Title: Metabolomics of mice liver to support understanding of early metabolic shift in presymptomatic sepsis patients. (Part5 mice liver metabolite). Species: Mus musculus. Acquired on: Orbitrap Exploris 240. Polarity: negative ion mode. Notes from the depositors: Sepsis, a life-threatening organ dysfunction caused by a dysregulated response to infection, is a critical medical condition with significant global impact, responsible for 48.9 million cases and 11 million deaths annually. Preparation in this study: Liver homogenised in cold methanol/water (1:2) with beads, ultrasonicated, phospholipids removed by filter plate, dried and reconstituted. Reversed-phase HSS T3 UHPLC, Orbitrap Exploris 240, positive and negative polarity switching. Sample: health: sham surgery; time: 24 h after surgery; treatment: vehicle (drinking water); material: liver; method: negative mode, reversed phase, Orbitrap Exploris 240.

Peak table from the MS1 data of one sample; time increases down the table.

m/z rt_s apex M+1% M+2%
244.130 210 6.7e4 - -
145.941 211 4.5e4 - -
611.718 211 4.0e4 32 -
173.093 213 1.6e5 - -
203.104 213 3.6e4 - -
201.071 214 3.3e4 - -
169.907 215 7.1e4 - -
498.785 217 5.8e4 - -
157.872 217 1.3e5 - -
656.715 217 1.2e5 - -
188.056 217 4.5e4 - -
484.790 217 3.5e4 - -
102.934 218 7.6e4 - -
123.902 220 1.7e5 - -
159.860 220 3.6e4 - -
455.787 222 3.4e4 22 -
554.124 223 1.4e5 24 11
199.899 224 2.0e5 - -
125.899 224 6.4e4 - -
216.870 224 3.9e4 - -
227.901 225 3.7e4 - -
244.130 227 1.3e5 - -
165.005 227 3.7e4 - -
293.885 227 1.3e5 - -
275.919 227 1.0e5 - -
252.916 227 8.7e4 - -
226.900 227 8.0e4 - -
167.021 227 6.5e4 - -
155.910 227 6.0e4 - -
421.948 229 3.4e4 - -
264.981 230 9.8e4 - -
254.952 230 6.6e4 - -
433.949 230 5.8e4 - -
389.003 230 5.4e4 - -
332.969 230 4.5e4 - -
266.978 230 3.7e4 - -
392.945 230 3.6e4 - -
321.015 230 3.4e4 - -
342.997 230 1.2e5 - -
276.018 230 9.8e4 - -
360.099 230 6.3e4 - -
596.882 230 6.2e4 37 -
231.020 230 4.3e4 - -
151.897 231 3.5e4 - -
85.947 235 1.2e5 - -
119.908 235 8.6e4 - -
115.921 235 5.5e4 - -
101.934 235 5.4e4 - -
130.936 235 5.1e4 - -
99.926 235 4.5e4 - -
163.897 235 3.9e4 - -
134.895 235 3.5e4 - -
454.042 236 4.1e4 - -
401.130 236 2.2e5 16 -
490.019 236 1.5e5 19 26
102.934 236 8.4e4 - -
500.047 236 7.5e4 20 -
515.966 236 3.8e4 - -
517.964 236 3.4e4 - -
479.990 237 1.9e5 18 55
469.118 240 6.6e4 19 -
444.011 241 1.4e5 28 -
399.065 241 1.3e5 - -
298.050 241 7.1e4 - -
213.918 241 5.5e4 - -
432.011 241 3.8e4 - -
434.011 241 3.4e4 - -
286.081 242 2.2e5 7 12
331.078 242 1.5e5 11 -
494.217 242 1.4e5 19 -
241.083 242 1.3e5 - -
379.218 242 1.1e5 - -
265.015 242 1.0e5 - -
606.944 242 9.4e4 32 14
277.041 242 8.9e4 - -
276.052 242 8.6e4 - -
231.054 242 7.1e4 - -
267.012 242 7.0e4 - -
294.088 242 6.6e4 - -
336.235 242 6.0e4 - -
187.109 242 6.0e4 - -
283.077 242 5.8e4 - -
448.212 242 5.7e4 - -
425.224 242 5.4e4 - -
403.008 242 5.2e4 - -
370.196 242 5.0e4 - -
300.992 242 4.7e4 - -
302.063 242 4.6e4 - -
302.989 242 4.2e4 - -
284.066 242 1.6e5 - -
343.031 242 8.6e4 - -
170.833 242 5.7e4 - -
274.038 242 3.8e4 - -
172.830 243 3.8e4 - -
168.836 244 3.5e4 - -
116.929 244 2.2e5 - -
123.878 247 7.0e4 - -
500.785 247 4.0e4 - -
654.720 247 3.6e4 - -
656.715 248 1.1e5 33 16
145.941 248 4.9e4 - -
611.718 248 3.6e4 30 -
455.758 248 3.4e4 - -
163.941 249 2.3e5 - -
233.931 249 1.8e5 7 -
511.793 249 1.8e5 22 7
179.936 249 1.5e5 - -
465.787 249 1.2e5 - -
346.865 249 3.4e4 - -
304.869 250 2.1e5 - -
203.889 250 5.5e4 - -
596.882 250 1.8e5 29 10
389.003 250 1.7e5 18 -
106.944 250 4.5e4 - -
117.936 250 4.3e4 - -
428.086 251 2.2e5 22 -
101.941 251 2.0e5 - -
350.070 251 1.8e5 - -
273.015 251 1.5e5 - -
358.103 251 1.5e5 - -
284.026 251 1.4e5 - -
254.952 251 1.3e5 - -
445.188 251 1.2e5 - -
158.908 251 9.7e4 - -
213.918 251 8.9e4 - -
681.971 251 8.1e4 37 -
404.109 251 8.1e4 - -
103.920 251 7.5e4 - -
421.948 251 7.3e4 - -
352.067 251 6.2e4 - -
387.943 251 6.1e4 - -
256.948 251 5.9e4 - -
87.925 251 5.9e4 - -
89.941 251 5.9e4 - -
377.089 251 5.6e4 - -
608.122 251 5.2e4 - -
523.032 251 4.9e4 - -
373.076 251 4.8e4 - -
306.080 251 4.6e4 - -
98.907 251 4.5e4 - -
255.961 251 4.4e4 - -
370.162 251 4.4e4 - -
263.866 251 4.1e4 - -
157.931 251 4.0e4 - -
232.028 251 3.7e4 - -
363.107 251 3.6e4 - -
423.949 251 3.6e4 - -
166.051 251 3.6e4 - -
491.194 252 2.1e5 - -
143.935 252 1.9e5 - -
265.989 252 1.8e5 9 34
220.991 252 1.6e5 - -
266.978 252 1.2e5 - -
287.987 252 1.0e5 - -
392.945 252 9.9e4 15 18
349.868 252 9.7e4 16 13
292.000 252 7.2e4 - -
299.007 252 5.3e4 - -
464.063 252 5.3e4 - -
222.988 252 5.3e4 - -
538.876 252 4.8e4 - -
559.182 252 4.6e4 - -
317.021 252 4.4e4 - -
185.947 252 4.3e4 - -
550.876 252 4.1e4 - -
292.926 252 3.8e4 - -
507.036 252 3.7e4 - -
290.929 252 3.6e4 - -
130.087 252 3.5e4 - -
542.080 252 3.4e4 - -
114.918 252 3.3e4 - -
332.969 252 8.5e4 - -
288.995 252 4.3e4 - -
159.894 252 4.1e4 - -
219.081 252 3.8e4 - -
163.929 252 3.6e4 - -
333.976 252 3.6e4 - -
334.966 252 3.3e4 - -
136.910 253 1.8e5 - -
128.878 253 1.1e5 - -
172.868 253 9.9e4 - -
138.907 253 6.4e4 - -
187.861 253 6.2e4 - -
182.897 253 5.7e4 - -
160.893 253 4.7e4 - -
92.920 253 4.5e4 - -
149.887 253 4.2e4 - -
320.864 253 3.6e4 - -
317.998 253 3.5e4 - -
155.874 254 2.2e5 - -
180.900 254 1.8e5 - -
126.881 254 1.5e5 - -
136.863 254 1.2e5 - -
326.830 254 7.3e4 - -
162.893 254 6.7e4 - -
197.890 254 5.0e4 - -
153.900 254 4.8e4 - -
344.866 254 4.3e4 - -
156.895 254 4.2e4 - -
159.869 254 3.6e4 - -
207.919 254 3.5e4 - -
212.882 254 3.4e4 - -
210.885 254 3.4e4 - -
217.119 255 1.9e5 15 -
248.904 255 1.0e5 - -
361.963 255 9.3e4 - -
283.104 255 7.6e4 - -
371.992 255 6.5e4 - -
363.959 255 4.9e4 - -
274.973 256 1.3e5 - -
264.945 256 1.0e5 - -
130.051 256 1.0e5 - -
279.954 256 9.4e4 - -
257.914 256 8.9e4 - -
234.956 256 8.1e4 - -
380.886 256 7.6e4 - -
397.889 256 4.6e4 - -
325.959 256 4.5e4 - -
229.874 257 2.0e5 - -
239.903 257 1.5e5 - -
256.955 257 8.1e4 - -
231.871 257 7.4e4 - -
302.943 257 3.6e4 - -
234.928 258 6.3e4 - -
286.189 258 1.8e5 12 -
117.019 258 8.0e4 - -
219.845 260 1.8e5 - -
221.842 260 1.1e5 - -
265.851 260 4.0e4 - -
338.859 261 6.9e4 - -
255.822 261 6.1e4 - -
285.853 261 3.9e4 - -
163.847 261 1.8e5 - -
161.850 261 1.7e5 - -
116.928 261 1.6e5 - -
209.834 261 1.5e5 - -
219.863 261 1.5e5 - -
238.875 261 1.3e5 - -
293.885 261 1.3e5 - -
187.874 261 1.2e5 - -
303.913 261 1.1e5 - -
213.873 261 8.3e4 - -
228.846 261 7.8e4 - -
197.808 261 6.9e4 - -
283.856 261 6.9e4 - -
265.890 261 6.7e4 - -
195.811 261 6.2e4 - -
257.819 261 5.6e4 - -
242.887 261 5.5e4 - -
165.844 261 5.2e4 - -
230.843 261 4.8e4 - -
275.880 261 4.3e4 - -
295.882 261 4.2e4 - -
199.805 261 4.0e4 - -
253.965 261 3.9e4 - -
210.879 261 3.8e4 - -
211.918 262 8.1e4 - -
656.715 262 7.8e4 26 -
455.758 262 3.3e4 - -
496.790 263 4.5e4 - -
340.908 264 5.2e4 - -
244.130 264 4.2e4 - -
315.968 264 1.0e5 - -
370.994 264 9.5e4 - -
483.928 264 9.4e4 - -
314.960 264 9.0e4 - -
425.922 264 8.2e4 - -
360.966 264 8.1e4 - -
267.099 264 7.6e4 - -
362.042 264 4.9e4 - -
396.919 264 4.9e4 - -
280.999 264 4.7e4 - -
352.934 264 4.7e4 - -
392.977 264 4.2e4 - -
646.861 264 3.6e4 - -
342.905 264 3.6e4 - -
322.994 264 3.6e4 - -
350.937 265 7.9e4 - -
182.897 266 7.5e4 - -
336.168 266 6.9e4 - -
98.907 266 5.3e4 - -
155.874 266 2.1e5 - -
197.890 266 5.2e4 - -
210.885 266 3.9e4 - -
205.065 267 1.3e5 - -
187.874 267 9.7e4 - -
148.879 267 8.3e4 - -
293.885 267 8.2e4 - -
213.873 267 7.4e4 21 -
189.870 267 6.8e4 - -
265.890 267 6.7e4 - -
275.919 267 6.3e4 - -
252.916 267 6.2e4 - -
283.856 267 5.7e4 - -
165.844 267 5.2e4 - -
143.884 267 4.9e4 - -
231.099 267 3.4e4 - -
219.845 268 1.9e5 - -
126.881 268 1.6e5 - -
170.871 268 1.5e5 - -
161.850 268 1.5e5 - -
219.081 268 1.5e5 - -
157.872 268 1.4e5 - -
163.847 268 1.3e5 - -
219.863 268 1.2e5 - -
221.842 268 1.2e5 - -
136.863 268 1.2e5 - -
209.834 268 1.1e5 - -
238.875 268 1.1e5 - -
129.867 268 1.0e5 - -
172.868 268 1.0e5 - -
183.848 268 8.7e4 - -
197.808 268 6.9e4 - -
308.162 268 6.9e4 - -
170.833 268 6.9e4 - -
123.878 268 6.6e4 - -
257.819 268 6.5e4 - -
195.811 268 6.3e4 - -
228.846 268 6.0e4 - -
238.858 268 5.7e4 - -
168.836 268 5.0e4 - -
167.928 268 4.9e4 - -
267.146 268 4.7e4 - -
265.851 268 4.7e4 - -
172.830 268 3.9e4 - -
267.848 268 3.8e4 - -
122.894 268 3.3e4 - -
283.104 269 1.1e5 - -
116.928 269 1.6e5 - -
232.931 270 2.0e5 - -
188.941 270 1.4e5 15 -
229.937 270 1.1e5 - -
111.009 270 1.1e5 - -
665.563 270 1.1e5 - -
68.017 270 1.0e5 - -
175.942 270 8.5e4 - -
185.947 270 8.2e4 - -
157.931 270 7.3e4 - -
663.068 270 7.2e4 - -
706.067 270 4.6e4 - -
141.936 270 4.4e4 - -
343.995 271 1.6e5 11 -
103.040 271 1.2e5 - -
764.989 271 1.2e5 43 53
649.094 271 1.1e5 - -
637.601 271 1.0e5 - -
692.024 271 8.1e4 - -
669.061 271 7.9e4 - -
143.952 271 7.7e4 - -
687.046 271 6.9e4 33 -
693.024 271 6.4e4 - -
299.919 271 6.3e4 - -
676.054 271 6.0e4 - -
711.071 271 5.8e4 - -
186.934 271 4.8e4 - -
673.073 271 4.8e4 - -
189.940 271 3.6e4 - -
768.986 271 3.4e4 - -
247.962 271 1.2e5 - -
341.835 271 3.7e4 - -
237.934 272 9.2e4 - -
227.905 272 5.2e4 - -
229.902 272 4.6e4 - -
313.959 273 2.1e5 - -
248.925 273 1.9e5 - -
108.020 273 1.4e5 - -
286.928 273 1.2e5 - -
276.899 273 1.0e5 - -
303.930 273 9.1e4 - -
152.023 273 8.6e4 - -
257.914 273 8.1e4 - -
278.896 273 7.3e4 - -
341.954 273 6.9e4 - -
337.960 273 6.4e4 - -
250.951 273 6.1e4 - -
396.881 273 5.2e4 - -
318.938 273 4.3e4 - -
288.925 273 4.1e4 - -
442.887 273 4.1e4 - -
295.949 273 3.8e4 - -
298.957 273 3.3e4 - -
250.922 274 1.3e5 - -
238.875 274 9.2e4 - -
248.904 274 7.7e4 - -
275.918 274 5.2e4 - -
205.840 275 2.2e5 - -
219.863 275 1.0e5 - -
211.918 275 1.0e5 - -
161.850 275 9.4e4 - -
293.885 275 8.7e4 - -
209.834 275 8.0e4 - -
213.873 275 5.4e4 - -
371.921 276 2.0e5 - -
407.052 276 1.9e5 - -
390.933 276 1.5e5 - -
488.917 276 1.3e5 - -
383.990 276 1.2e5 - -
407.898 276 1.2e5 - -
111.020 276 1.1e5 - -
365.932 276 9.5e4 - -
